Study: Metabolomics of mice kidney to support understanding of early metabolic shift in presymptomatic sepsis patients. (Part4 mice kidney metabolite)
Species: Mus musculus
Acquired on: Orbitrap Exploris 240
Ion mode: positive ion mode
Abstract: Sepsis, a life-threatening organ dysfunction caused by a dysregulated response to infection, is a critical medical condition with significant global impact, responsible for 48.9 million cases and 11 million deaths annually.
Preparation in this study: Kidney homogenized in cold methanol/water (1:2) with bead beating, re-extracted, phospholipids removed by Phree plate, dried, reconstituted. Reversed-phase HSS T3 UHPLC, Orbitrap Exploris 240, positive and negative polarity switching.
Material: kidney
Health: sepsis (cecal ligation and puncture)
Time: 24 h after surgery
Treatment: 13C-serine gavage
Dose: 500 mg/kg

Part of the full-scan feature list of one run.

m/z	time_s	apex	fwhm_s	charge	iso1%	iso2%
485.800	375	4.7e5	3	-	-	-
415.303	375	4.6e5	7	-	-	-
516.302	375	4.3e5	3	-	-	-
500.356	375	2.5e6	3	1	24	-
314.208	375	1.7e6	3	-	-	-
602.315	375	1.5e6	3	-	-	-
576.828	375	1.4e6	3	2	62	-
346.137	375	1.3e6	3	-	-	-
147.076	375	1.1e6	3	-	-	-
410.201	375	1.0e6	3	3	55	-
688.070	375	8.6e5	3	-	-	-
343.198	375	7.5e5	4	-	-	-
250.681	375	6.7e5	3	-	-	-
688.738	375	6.2e5	3	-	-	-
389.204	375	5.6e5	4	-	-	-
365.181	375	3.9e5	5	-	-	-
413.201	376	2.7e6	3	-	-	-
391.219	376	2.5e6	3	1	24	-
700.070	376	1.6e6	3	3	118	-
614.797	376	1.4e6	3	2	66	-
692.742	376	1.3e6	3	3	82	-
484.759	376	1.1e6	3	-	-	-
239.137	376	1.0e6	3	-	-	-
536.313	376	9.2e5	2	-	-	-
754.426	376	3.8e5	3	-	-	-
473.271	376	3.8e5	3	-	-	-
761.905	377	2.0e6	3	2	88	-
579.325	377	1.4e6	3	-	-	-
530.294	377	9.2e5	5	-	-	-
395.192	377	8.5e5	3	-	-	-
336.203	377	8.1e5	3	-	-	-
492.779	377	7.0e5	5	2	63	-
282.143	377	5.6e5	4	-	-	-
260.160	377	5.3e5	4	-	-	-
423.259	377	5.1e5	3	-	-	-
592.349	377	4.7e5	3	-	-	-
663.892	377	4.5e5	3	-	-	-
423.230	377	2.4e6	3	3	62	-
432.733	377	1.2e6	3	2	50	-
378.248	377	1.0e6	3	-	-	-
